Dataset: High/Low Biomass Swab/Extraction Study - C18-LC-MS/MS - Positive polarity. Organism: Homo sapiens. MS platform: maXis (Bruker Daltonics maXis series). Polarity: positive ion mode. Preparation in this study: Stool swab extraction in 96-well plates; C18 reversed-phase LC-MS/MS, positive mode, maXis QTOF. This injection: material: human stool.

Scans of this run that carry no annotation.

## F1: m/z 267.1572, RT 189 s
#1 267.1562(100)
#2 205.0926(12)
#3 216.0901(11)
#4 227.0657(11)
#5 161.0601(10)
#6 247.1071(10)
#7 189.0611(10)
#8 233.0762(10)
#9 245.0425(10)
#10 186.1150(10)
#11 238.0930(10)
#12 97.0992(9)
#13 127.0731(9)
#14 249.1458(9)

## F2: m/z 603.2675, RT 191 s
#1 415.1649(100)
#2 245.0692(38)
#3 227.0589(36)
#4 263.0805(24)
#5 416.1657(18)
#6 209.0493(12)
#7 417.1699(8)
#8 365.1388(8)
#9 228.0607(6)
#10 246.0728(6)
#11 433.1826(5)
#12 291.1173(5)
#13 541.1770(5)
#14 304.0189(5)

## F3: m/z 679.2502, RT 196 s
#1 365.1343(100)
#2 337.1042(74)
#3 366.1356(27)
#4 338.1022(26)
#5 365.1867(15)
#6 363.1311(14)
#7 395.2143(11)
#8 647.0385(11)
#9 159.0779(11)
#10 337.1437(11)
#11 527.0466(10)
#12 426.0415(10)
#13 518.1249(10)
#14 181.0825(10)

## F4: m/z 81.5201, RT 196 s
#1 79.0191(100)
#2 78.8838(28)
#3 79.9131(4)

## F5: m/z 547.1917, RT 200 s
#1 337.1061(100)
#2 233.0789(29)
#3 338.1068(24)
#4 238.9649(4)
#5 338.8344(4)
#6 339.0972(3)
#7 349.1405(3)
#8 459.4954(3)
#9 526.9964(3)
#10 544.5477(3)

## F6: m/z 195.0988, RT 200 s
#1 195.0964(100)
#2 136.0870(51)
#3 177.1445(51)
#4 152.9566(48)
#5 105.0368(42)
#6 179.7872(41)
#7 178.0958(40)
#8 110.0049(39)
#9 171.9855(38)
#10 152.0629(37)
#11 88.9512(36)
#12 151.0984(36)
#13 185.0178(35)
#14 133.0793(33)

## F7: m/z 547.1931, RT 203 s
#1 337.1038(100)
#2 338.1072(21)
#3 233.0770(19)
#4 339.1106(8)
#5 358.0731(7)
#6 446.0424(5)
#7 340.1179(5)
#8 185.0880(4)
#9 245.0764(4)
#10 338.1638(4)
#11 410.2151(4)
#12 273.0310(4)
#13 215.1235(4)
#14 419.0405(4)

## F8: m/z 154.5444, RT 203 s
#1 109.0992(100)
#2 105.0339(26)
#3 113.9592(25)
#4 131.9738(22)
#5 93.0687(20)
#6 100.9929(20)
#7 143.0506(20)
#8 97.9925(19)
#9 106.0355(19)
#10 145.0168(19)
#11 107.0822(18)
#12 149.9738(17)
#13 91.0524(15)
#14 110.8950(15)

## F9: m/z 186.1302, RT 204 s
#1 163.1165(100)
#2 127.0937(56)
#3 186.1293(51)
#4 163.9415(44)
#5 97.0481(40)
#6 167.1288(38)
#7 176.0796(38)
#8 161.0145(37)
#9 99.0839(37)
#10 164.0637(36)
#11 175.1153(33)
#12 145.1027(33)
#13 114.9598(31)
#14 143.9991(31)

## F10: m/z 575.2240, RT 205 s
#1 365.1365(100)
#2 337.1040(32)
#3 366.1362(23)
#4 233.0787(13)
#5 365.1839(12)
#6 367.1372(11)
#7 405.1734(10)
#8 338.1051(9)
#9 424.1110(8)
#10 143.0746(8)
#11 277.9449(8)
#12 517.3560(8)
#13 248.1145(8)
#14 260.0230(7)

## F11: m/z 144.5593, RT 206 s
#1 125.9851(100)
#2 104.0095(92)
#3 127.0776(57)
#4 130.0782(51)
#5 139.0064(50)
#6 84.9588(48)
#7 99.0465(46)
#8 98.1049(44)
#9 121.9673(41)
#10 97.9886(39)
#11 122.0255(31)
#12 134.0422(25)

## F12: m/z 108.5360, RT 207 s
#1 98.0149(100)
#2 97.9907(73)
#3 106.0356(60)
#4 87.0025(54)
#5 96.0090(49)
#6 97.0287(34)

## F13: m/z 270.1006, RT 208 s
#1 229.0728(100)
#2 249.0957(77)
#3 188.1082(65)
#4 168.0504(63)
#5 193.0983(58)
#6 204.0944(58)
#7 184.0969(56)
#8 247.0884(56)
#9 163.0088(53)
#10 149.0259(52)
#11 219.0726(52)
#12 205.9734(51)
#13 105.0316(49)
#14 199.0699(49)

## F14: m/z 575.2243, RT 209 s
#1 365.1378(100)
#2 337.1019(93)
#3 261.1107(58)
#4 366.1378(56)
#5 233.0820(37)
#6 176.1246(28)
#7 286.0745(25)
#8 176.1035(23)
#9 172.1003(23)
#10 231.0952(22)
#11 405.0373(22)
#12 505.2447(22)
#13 249.2054(21)
#14 399.2045(20)

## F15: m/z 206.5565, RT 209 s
#1 105.0315(100)
#2 125.9850(44)
#3 156.0134(27)
#4 195.0467(27)
#5 197.0162(27)
#6 179.0682(26)
#7 176.0454(25)
#8 179.0059(25)
#9 161.9646(25)
#10 163.1052(24)
#11 143.0531(24)
#12 125.0439(24)
#13 197.0413(24)
#14 141.8761(22)

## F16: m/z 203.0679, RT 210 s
#1 203.0718(100)
#2 162.0067(75)
#3 175.0865(67)
#4 130.0850(58)
#5 187.0599(58)
#6 192.0912(57)
#7 193.0789(56)
#8 105.0336(55)
#9 197.0042(55)
#10 191.0895(55)
#11 121.0697(54)
#12 161.0676(51)
#13 162.8311(50)
#14 120.0807(49)

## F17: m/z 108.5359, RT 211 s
#1 87.0053(100)
#2 99.0801(31)
#3 98.9041(18)

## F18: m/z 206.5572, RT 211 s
#1 105.0344(100)
#2 174.0621(79)
#3 143.0366(78)
#4 117.0048(73)
#5 102.0649(70)
#6 204.0535(68)
#7 162.0091(63)
#8 132.9602(55)
#9 200.0783(55)
#10 125.9929(53)
#11 195.0539(49)
#12 195.0955(47)
#13 195.0177(45)
#14 196.0185(41)

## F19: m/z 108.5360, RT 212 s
#1 97.0280(100)
#2 88.0218(63)
#3 98.0123(58)
#4 87.0036(47)
#5 98.0261(42)
#6 105.0124(41)
#7 99.9125(38)
#8 99.0326(31)
#9 91.0809(28)
#10 96.0168(9)

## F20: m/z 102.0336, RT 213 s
#1 88.0227(100)
#2 79.0172(44)
#3 75.0123(18)
#4 97.0301(17)
#5 91.0259(15)
#6 79.0004(13)
#7 100.0323(8)
#8 89.0207(8)
#9 84.9580(7)
#10 91.0638(6)
#11 97.1325(6)
#12 100.0542(5)

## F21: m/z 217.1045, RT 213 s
#1 217.1054(100)
#2 179.0044(39)
#3 105.0341(36)
#4 195.0550(31)
#5 158.0856(27)
#6 174.9904(26)
#7 194.9427(25)
#8 204.0547(22)
#9 160.9919(21)
#10 205.0158(21)
#11 111.0752(20)
#12 177.0070(20)
#13 193.0044(20)
#14 205.0585(20)

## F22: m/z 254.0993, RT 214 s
#1 172.0962(100)
#2 204.0576(31)
#3 163.0773(29)
#4 225.1050(24)
#5 195.0968(20)
#6 195.2343(19)
#7 193.9945(19)
#8 87.0425(18)
#9 167.1392(17)
#10 189.9671(17)
#11 123.1150(16)
#12 149.0611(15)
#13 173.0668(15)
#14 99.9906(15)

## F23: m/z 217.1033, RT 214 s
#1 217.1052(100)
#2 105.0326(59)
#3 195.0459(30)
#4 207.0620(24)
#5 179.0018(20)
#6 175.9848(19)
#7 176.0772(18)
#8 204.0291(18)
#9 215.0258(18)
#10 186.1040(18)
#11 155.0118(17)
#12 174.9945(17)
#13 126.0286(16)
#14 194.9483(16)

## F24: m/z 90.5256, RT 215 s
#1 88.0231(100)
#2 87.0054(26)
#3 79.0172(20)
#4 87.9956(7)
#5 79.0340(6)
#6 88.1039(5)

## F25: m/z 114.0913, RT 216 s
#1 114.0899(100)
#2 103.0837(13)
#3 101.0350(12)
#4 100.0084(11)
#5 96.0792(10)
#6 80.9438(9)
#7 103.0353(6)

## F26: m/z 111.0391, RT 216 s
#1 88.0239(100)
#2 97.0273(56)
#3 99.0108(24)
#4 78.0016(21)
#5 102.9142(19)
#6 96.0110(18)
#7 103.0232(17)
#8 109.0250(17)
#9 100.1119(11)
#10 99.9846(10)
#11 88.0684(7)

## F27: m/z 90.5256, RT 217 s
#1 88.0230(100)
#2 79.0171(65)
#3 80.0358(14)
#4 88.0814(10)
#5 82.0314(10)
#6 88.1244(8)

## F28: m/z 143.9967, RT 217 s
#1 122.0160(100)
#2 125.1084(79)
#3 102.9687(66)
#4 125.0662(66)
#5 79.0146(62)
#6 133.0542(62)
#7 125.9882(53)
#8 143.9990(52)
#9 120.0263(49)
#10 119.0025(48)
#11 84.9593(46)
#12 121.9639(46)
#13 131.9579(45)
#14 125.0262(25)

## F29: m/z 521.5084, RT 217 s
#1 337.1081(100)
#2 498.4940(91)
#3 391.2089(54)
#4 507.4997(53)
#5 454.1329(52)
#6 261.1045(50)
#7 179.0044(50)
#8 123.0422(49)
#9 352.1376(46)
#10 321.0393(45)
#11 226.1831(44)
#12 279.1095(44)
#13 105.0335(43)
#14 338.1157(43)

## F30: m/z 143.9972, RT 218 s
#1 104.0078(100)
#2 122.0177(70)
#3 84.9585(64)
#4 125.0996(50)
#5 109.0998(45)
#6 124.0211(42)
#7 125.9832(40)
#8 105.0328(37)
#9 102.9561(34)
#10 121.0129(34)
#11 143.9938(32)
#12 120.0219(30)
#13 97.9929(29)
#14 120.9779(29)

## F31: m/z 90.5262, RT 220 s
#1 88.0241(100)
#2 79.0189(57)
#3 87.0044(30)
#4 80.0341(5)
#5 88.0777(4)

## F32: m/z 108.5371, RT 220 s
#1 98.0143(100)
#2 97.0287(89)
#3 106.0315(67)
#4 102.9485(44)

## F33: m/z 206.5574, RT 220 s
#1 105.0375(100)
#2 160.9931(89)
#3 148.0566(83)
#4 195.0505(72)
#5 185.1072(61)
#6 203.0704(58)
#7 145.0960(54)
#8 194.0638(53)
#9 194.1053(51)
#10 106.0356(50)
#11 145.9978(48)
#12 168.9847(48)
#13 177.0176(48)
#14 183.0705(46)

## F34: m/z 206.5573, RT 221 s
#1 197.0117(100)
#2 195.0511(78)
#3 199.0279(57)
#4 166.9928(53)
#5 198.9942(46)
#6 166.9748(46)
#7 182.0980(45)
#8 105.0345(43)
#9 160.9920(43)
#10 162.0760(41)
#11 160.0775(40)
#12 125.0618(40)
#13 145.8994(39)
#14 144.0036(38)

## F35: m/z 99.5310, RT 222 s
#1 88.0223(100)

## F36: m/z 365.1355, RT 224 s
#1 365.1364(100)
#2 267.1663(10)
#3 295.0725(8)
#4 160.9895(8)
#5 98.0202(7)
#6 99.0445(7)
#7 231.1588(7)
#8 210.0769(6)
#9 293.2073(6)
#10 299.0612(6)
#11 201.1118(6)
#12 239.1003(6)
#13 215.0276(6)
#14 245.0799(6)

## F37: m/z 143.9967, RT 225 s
#1 84.9617(100)
#2 142.0586(68)
#3 104.0054(64)
#4 122.0345(63)
#5 101.0311(60)
#6 122.0271(56)
#7 117.9768(53)
#8 139.0509(52)
#9 127.0350(50)
#10 116.0005(44)
#11 125.9867(42)
#12 143.9940(41)
#13 131.9603(33)
#14 97.0953(29)

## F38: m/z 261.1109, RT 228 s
#1 261.1146(100)
#2 203.0336(37)
#3 152.8486(27)
#4 233.0945(24)
#5 160.9794(21)
#6 143.9992(20)
#7 209.0753(19)
#8 191.0869(18)
#9 227.1261(18)
#10 162.0128(18)
#11 175.0393(18)
#12 259.1039(18)
#13 199.0111(17)
#14 149.0599(17)

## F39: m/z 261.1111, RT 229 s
#1 261.1141(100)
#2 143.9978(38)
#3 251.1115(29)
#4 95.0551(23)
#5 191.1008(23)
#6 197.0110(22)
#7 204.0408(21)
#8 222.1204(20)
#9 204.1147(20)
#10 188.1140(18)
#11 233.0523(17)
#12 139.0722(17)
#13 173.0016(17)
#14 244.0883(17)

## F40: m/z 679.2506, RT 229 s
#1 365.1357(100)
#2 337.1038(81)
#3 366.1436(27)
#4 365.2185(20)
#5 338.1179(13)
#6 472.6776(12)
#7 257.1556(11)
#8 265.1459(10)
#9 327.2000(10)
#10 469.8808(10)
#11 616.7800(10)
#12 184.0783(10)
#13 585.5020(10)
#14 476.0943(9)

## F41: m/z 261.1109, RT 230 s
#1 261.1147(100)
#2 233.0763(29)
#3 217.2022(28)
#4 193.0957(27)
#5 97.0268(26)
#6 180.0968(26)
#7 200.1009(25)
#8 201.0723(25)
#9 180.0168(25)
#10 206.8075(24)
#11 247.0854(24)
#12 257.0852(23)
#13 218.8903(22)
#14 220.0715(21)

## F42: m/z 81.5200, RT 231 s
#1 79.5226(100)
#2 79.0181(73)
#3 78.0033(6)

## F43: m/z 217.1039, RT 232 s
#1 217.1051(100)
#2 179.0089(72)
#3 105.0337(58)
#4 176.0770(43)
#5 108.0886(41)
#6 195.0529(39)
#7 197.0803(38)
#8 200.0737(38)
#9 176.9593(36)
#10 161.9924(35)
#11 209.0866(34)
#12 197.0144(34)
#13 204.0546(32)
#14 91.0535(32)

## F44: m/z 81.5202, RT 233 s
#1 79.0173(100)
#2 78.7815(22)

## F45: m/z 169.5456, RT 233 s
#1 167.0413(100)
#2 157.0532(55)
#3 97.9966(38)
#4 166.0256(37)
#5 150.9666(34)
#6 150.0519(32)
#7 141.0532(30)
#8 134.0491(30)
#9 158.0367(29)
#10 102.0224(29)
#11 115.0133(29)
#12 147.9795(29)
#13 111.0417(28)
#14 91.0532(28)

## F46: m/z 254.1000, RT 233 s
#1 172.0993(100)
#2 195.1038(80)
#3 244.1159(70)
#4 87.0426(63)
#5 179.0896(57)
#6 173.0955(56)
#7 105.0332(55)
#8 199.0840(49)
#9 174.1015(47)
#10 243.1105(47)
#11 185.0233(46)
#12 98.9911(43)
#13 167.9937(39)
#14 176.0429(39)

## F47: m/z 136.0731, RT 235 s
#1 84.9911(100)
#2 118.9159(91)
#3 82.9868(85)
#4 119.0287(84)
#5 119.0851(84)
#6 133.0497(84)
#7 121.0786(82)
#8 126.0398(76)

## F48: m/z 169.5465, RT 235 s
#1 167.0445(100)
#2 144.0227(54)
#3 134.0008(49)
#4 126.0376(46)
#5 126.9925(44)
#6 147.0472(42)
#7 96.9974(40)
#8 90.9046(40)
#9 158.0815(40)
#10 125.0618(38)
#11 127.9735(37)
#12 113.9625(35)
#13 157.9616(34)
#14 158.0341(34)

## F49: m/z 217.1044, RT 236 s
#1 217.1053(100)
#2 195.0522(74)
#3 186.0905(47)
#4 139.9245(37)
#5 197.0080(37)
#6 180.0808(36)
#7 127.1314(34)
#8 135.0832(34)
#9 159.0855(33)
#10 157.0135(32)
#11 170.0694(32)
#12 200.1319(32)
#13 205.0301(31)
#14 137.0746(31)

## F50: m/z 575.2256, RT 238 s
#1 337.1058(100)
#2 261.1131(100)
#3 365.1421(68)
#4 338.1019(47)
#5 262.1112(43)
#6 366.1401(38)
#7 259.0750(33)
#8 337.9386(33)
#9 490.2485(31)
#10 520.1229(31)
#11 507.4104(29)
#12 464.3928(28)
#13 476.9053(28)
#14 486.0360(28)

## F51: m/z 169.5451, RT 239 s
#1 167.0413(100)
#2 152.9543(56)
#3 126.0822(51)
#4 148.9920(51)
#5 159.0654(50)
#6 90.9539(48)
#7 130.0170(45)
#8 132.0631(45)
#9 120.0329(44)
#10 139.0369(40)
#11 149.0308(40)
#12 146.0302(39)
#13 127.1112(38)
#14 167.1753(38)

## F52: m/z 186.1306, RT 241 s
#1 163.1147(100)
#2 145.1026(60)
#3 186.1311(48)
#4 181.1267(40)
#5 167.1062(24)
#6 127.0947(24)
#7 164.1201(20)
#8 105.0409(17)
#9 123.1172(16)
#10 164.0614(15)
#11 110.0405(13)
#12 146.1031(13)
#13 141.0485(13)
#14 135.9572(12)

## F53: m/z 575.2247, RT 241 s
#1 337.1058(100)
#2 261.1111(48)
#3 338.1060(43)
#4 365.1329(19)
#5 366.1391(17)
#6 262.1137(10)
#7 211.1184(8)
#8 427.1094(8)
#9 209.0493(7)
#10 89.9196(7)
#11 414.0985(7)
#12 233.0717(7)
#13 412.1104(7)
#14 357.0120(7)

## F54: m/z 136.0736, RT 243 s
#1 136.0757(100)
#2 124.0322(46)
#3 122.9628(44)
#4 96.0772(32)

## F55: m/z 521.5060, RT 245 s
#1 507.5127(100)
#2 447.4842(76)
#3 245.1451(70)
#4 356.1483(69)
#5 173.0981(65)
#6 467.7877(63)
#7 168.9794(62)
#8 495.4874(61)
#9 213.0582(60)
#10 95.0142(58)
#11 255.1155(58)
#12 189.0911(55)
#13 334.0826(55)
#14 398.7398(55)

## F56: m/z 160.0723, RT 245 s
#1 97.9702(100)
#2 138.0399(54)
#3 101.9503(52)
#4 141.9827(50)
#5 123.0841(45)
#6 124.0764(45)
#7 129.0417(43)
#8 116.9639(42)
#9 138.9946(37)
#10 126.9655(35)
#11 102.0929(29)
#12 141.0909(23)
#13 117.9551(21)
#14 120.0219(12)

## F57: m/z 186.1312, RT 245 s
#1 163.1140(100)
#2 125.9884(40)
#3 145.1048(36)
#4 186.1305(36)
#5 127.0439(27)
#6 158.1114(26)
#7 127.0929(25)
#8 136.0406(24)
#9 169.1302(24)
#10 182.1275(23)
#11 145.0003(23)
#12 164.1180(23)
#13 166.0870(23)
#14 180.0166(23)

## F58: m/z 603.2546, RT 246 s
#1 365.1372(100)
#2 366.1360(25)
#3 261.1098(25)
#4 197.0553(9)
#5 171.1184(8)
#6 215.1354(8)
#7 261.1527(8)
#8 459.1035(7)
#9 365.1814(7)
#10 206.0789(7)
#11 574.8696(7)
#12 262.1138(6)
#13 342.1068(6)
#14 357.1584(6)

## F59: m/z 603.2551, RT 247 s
#1 365.1336(100)
#2 261.1089(36)
#3 366.1374(21)
#4 262.1106(10)
#5 93.0688(9)
#6 371.0888(8)
#7 262.1625(8)
#8 293.1391(8)
#9 430.3697(7)
#10 105.0327(7)
#11 291.1986(7)
#12 431.1042(7)
#13 296.6865(7)
#14 448.2206(7)

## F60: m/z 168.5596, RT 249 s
#1 105.0334(100)
#2 84.9607(57)
#3 157.0515(55)
#4 111.0125(53)
#5 128.0162(53)
#6 158.0341(53)
#7 141.0533(52)
#8 151.0400(52)
#9 97.9927(51)
#10 147.0617(51)
#11 166.0593(51)
#12 109.0666(48)
#13 130.8299(47)
#14 163.0241(47)

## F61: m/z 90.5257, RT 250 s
#1 88.0235(100)
#2 79.0169(96)
#3 80.0146(43)

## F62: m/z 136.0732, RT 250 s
#1 136.0741(100)
#2 125.0508(33)
#3 133.0566(31)
#4 94.0671(27)

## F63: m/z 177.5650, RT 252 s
#1 105.0381(100)
#2 157.1131(100)
#3 135.0524(90)
#4 176.0535(90)
#5 84.0898(88)
#6 167.0443(87)
#7 107.0536(85)
#8 133.0497(85)
#9 97.9907(78)
#10 151.0253(75)
#11 106.0329(72)
#12 173.0433(71)
#13 137.0770(63)
#14 162.0128(63)

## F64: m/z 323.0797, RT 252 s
#1 178.9981(100)
#2 323.0773(100)
#3 313.0997(49)
#4 197.0128(39)
#5 160.9886(37)
#6 175.1525(36)
#7 289.1769(34)
#8 282.1773(30)
#9 281.1696(27)
#10 93.0650(26)
#11 300.1178(26)
#12 239.1294(26)
#13 253.0432(26)
#14 230.0811(25)

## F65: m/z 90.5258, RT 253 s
#1 88.0230(100)
#2 79.0164(30)
#3 79.0977(17)
#4 79.0659(9)
#5 88.8876(9)

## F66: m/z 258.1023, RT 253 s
#1 258.0995(100)
#2 101.0611(17)
#3 215.0248(16)
#4 163.0760(14)
#5 206.0848(14)
#6 105.0383(13)
#7 160.9913(13)
#8 180.0061(12)
#9 207.0936(12)
#10 184.0511(12)
#11 177.0653(12)
#12 205.0899(11)
#13 183.1460(11)
#14 165.0766(11)

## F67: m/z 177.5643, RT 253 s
#1 136.0708(100)
#2 97.9947(76)
#3 144.0299(64)
#4 133.0153(62)
#5 152.0434(58)
#6 151.1230(56)
#7 109.1060(55)
#8 157.0583(54)
#9 111.0816(52)
#10 160.9845(47)
#11 119.9872(43)
#12 167.0417(40)
#13 115.9770(39)
#14 116.0048(33)

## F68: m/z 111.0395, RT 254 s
#1 97.0302(100)
#2 87.0020(74)
#3 99.0132(53)
#4 106.0375(42)
#5 88.0200(38)
#6 108.0124(35)
#7 99.9469(29)
#8 100.0125(28)
#9 109.0397(20)
#10 90.0008(19)

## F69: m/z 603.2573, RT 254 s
#1 365.1379(100)
#2 261.1112(26)
#3 366.1391(12)
#4 436.0976(11)
#5 474.2089(10)
#6 396.7342(10)
#7 188.0676(10)
#8 472.5608(9)
#9 168.0892(9)
#10 366.1879(9)
#11 542.0740(8)
#12 575.5714(8)
#13 505.2455(8)
#14 544.2286(8)

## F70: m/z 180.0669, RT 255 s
#1 157.0482(100)
#2 166.0609(61)
#3 105.0322(59)
#4 107.0393(41)
#5 124.0877(41)
#6 170.0773(40)
#7 169.0628(35)
#8 139.9622(34)
#9 158.0016(34)
#10 143.9942(34)
#11 148.0495(33)
#12 116.0285(31)
#13 164.9873(31)
#14 115.0028(30)

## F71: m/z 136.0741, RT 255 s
#1 136.0724(100)
#2 94.0612(23)
#3 115.9984(18)
#4 117.9315(16)

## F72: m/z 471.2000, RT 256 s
#1 261.1098(100)
#2 233.0761(41)
#3 213.0121(22)
#4 469.2299(20)
#5 234.0821(18)
#6 259.0976(17)
#7 427.1837(17)
#8 105.0349(17)
#9 209.1185(17)
#10 401.1977(17)
#11 228.8704(16)
#12 141.1525(16)
#13 179.0029(16)
#14 263.1177(16)

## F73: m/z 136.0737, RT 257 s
#1 136.0742(100)
#2 131.9762(29)
#3 104.9452(21)
#4 124.0278(19)
#5 95.8611(7)

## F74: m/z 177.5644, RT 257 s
#1 136.0708(100)
#2 152.0483(46)
#3 136.0523(46)
#4 139.0814(42)
#5 106.0336(40)
#6 146.9459(36)
#7 173.0485(36)
#8 121.0785(34)
#9 157.1056(30)
#10 159.0153(30)
#11 167.0185(28)
#12 115.9620(24)
#13 137.0746(24)
#14 150.0178(23)

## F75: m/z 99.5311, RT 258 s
#1 79.0181(100)
#2 88.0218(86)
#3 97.0287(74)
#4 87.0025(47)

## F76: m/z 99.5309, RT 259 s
#1 88.0245(100)
#2 97.0248(93)
#3 89.0488(81)
#4 88.9026(15)

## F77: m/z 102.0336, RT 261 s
#1 88.0230(100)
#2 79.0177(57)
#3 97.0290(30)
#4 100.0347(10)
#5 91.0290(9)
#6 84.9581(9)
#7 84.8683(8)
#8 90.9235(6)
#9 89.0526(5)

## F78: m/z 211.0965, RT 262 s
#1 149.0596(100)
#2 191.1226(45)
#3 105.0361(45)
#4 175.0972(40)
#5 189.1065(40)
#6 109.1019(40)
#7 209.0514(37)
#8 209.1184(36)
#9 84.9599(36)
#10 176.0983(35)
#11 187.1307(35)
#12 130.1077(35)
#13 186.9838(33)
#14 193.0770(32)

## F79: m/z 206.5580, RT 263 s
#1 105.0303(100)
#2 165.1338(56)
#3 175.0733(49)
#4 195.0537(47)
#5 144.0870(42)
#6 194.0830(41)
#7 138.1225(40)
#8 183.1449(39)
#9 137.1327(38)
#10 204.1370(37)
#11 149.0064(36)
#12 185.0476(36)
#13 174.9155(35)
#14 133.9639(34)

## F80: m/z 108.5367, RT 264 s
#1 106.0335(100)
#2 97.0269(61)
#3 98.0143(48)
#4 98.9890(41)
#5 82.0133(36)
#6 86.9988(28)

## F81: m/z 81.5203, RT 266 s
#1 79.0161(100)

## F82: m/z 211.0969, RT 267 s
#1 149.0612(100)
#2 105.0319(48)
#3 193.0542(36)
#4 115.0581(35)
#5 187.0926(35)
#6 166.0640(33)
#7 137.0979(31)
#8 152.9690(31)
#9 96.0422(29)
#10 186.9594(29)
#11 105.0491(28)
#12 171.9909(27)
#13 109.0977(26)
#14 84.9581(26)

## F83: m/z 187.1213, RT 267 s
#1 163.1148(100)
#2 187.1190(60)
#3 181.9505(48)
#4 97.9949(39)
#5 165.0893(38)
#6 164.1225(37)
#7 184.9963(37)
#8 113.0579(36)
#9 99.0643(32)
#10 100.9392(31)
#11 164.9795(30)
#12 171.1653(28)
#13 172.9805(28)
#14 146.0291(27)

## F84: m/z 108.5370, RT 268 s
#1 97.0267(100)
#2 87.0007(55)
#3 77.9981(53)
#4 82.9958(45)
#5 96.0071(45)
#6 98.9871(25)

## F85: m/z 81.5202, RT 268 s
#1 79.0162(100)
#2 81.5172(35)
#3 80.0181(33)
#4 79.5191(27)
#5 79.2569(11)

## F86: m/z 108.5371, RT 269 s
#1 97.0268(100)
#2 98.5138(73)
#3 93.2281(61)
#4 106.5440(54)
#5 79.0146(42)
#6 95.5110(42)
#7 99.0089(42)
#8 99.5299(37)
#9 104.4285(30)
#10 98.5604(20)
#11 101.5594(15)

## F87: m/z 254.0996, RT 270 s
#1 172.0964(100)
#2 254.0973(71)
#3 193.0958(38)
#4 212.0047(33)
#5 209.0726(32)
#6 233.0765(32)
#7 173.1007(30)
#8 195.0096(30)
#9 105.0298(30)
#10 229.0690(30)
#11 191.1832(29)
#12 167.1416(28)
#13 251.0170(28)
#14 181.1551(27)

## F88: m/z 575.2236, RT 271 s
#1 337.1068(100)
#2 365.1369(51)
#3 261.1066(42)
#4 338.1041(29)
#5 182.1654(24)
#6 385.0483(23)
#7 452.0093(23)
#8 449.6664(22)
#9 417.0579(21)
#10 261.1532(20)
#11 250.1799(17)
#12 263.0749(17)
#13 410.7359(17)
#14 436.9037(17)

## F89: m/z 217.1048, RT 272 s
#1 217.1048(100)
#2 105.0327(71)
#3 143.0320(54)
#4 215.0192(50)
#5 197.0122(45)
#6 158.0867(40)
#7 190.0990(33)
#8 197.9022(31)
#9 101.0592(31)
#10 207.0966(30)
#11 195.0508(27)
#12 93.0671(27)
#13 178.9976(26)
#14 158.9503(26)

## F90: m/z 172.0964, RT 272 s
#1 155.1097(100)
#2 88.9814(81)
#3 139.0582(75)
#4 109.0979(74)
#5 136.9654(71)
#6 150.0151(64)
#7 114.0927(61)
#8 87.0416(55)
#9 154.0926(52)
#10 144.9597(45)
#11 137.8977(44)
#12 154.1321(43)
#13 98.9754(42)
#14 132.0016(42)

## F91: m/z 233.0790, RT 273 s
#1 233.0786(100)
#2 105.0312(17)
#3 86.0981(14)
#4 172.0992(12)
#5 109.1061(11)
#6 169.0728(11)
#7 201.1148(11)
#8 214.9462(10)
#9 152.9470(10)
#10 160.9871(10)
#11 204.1174(9)
#12 171.9389(9)
#13 201.1740(9)
#14 185.0479(9)
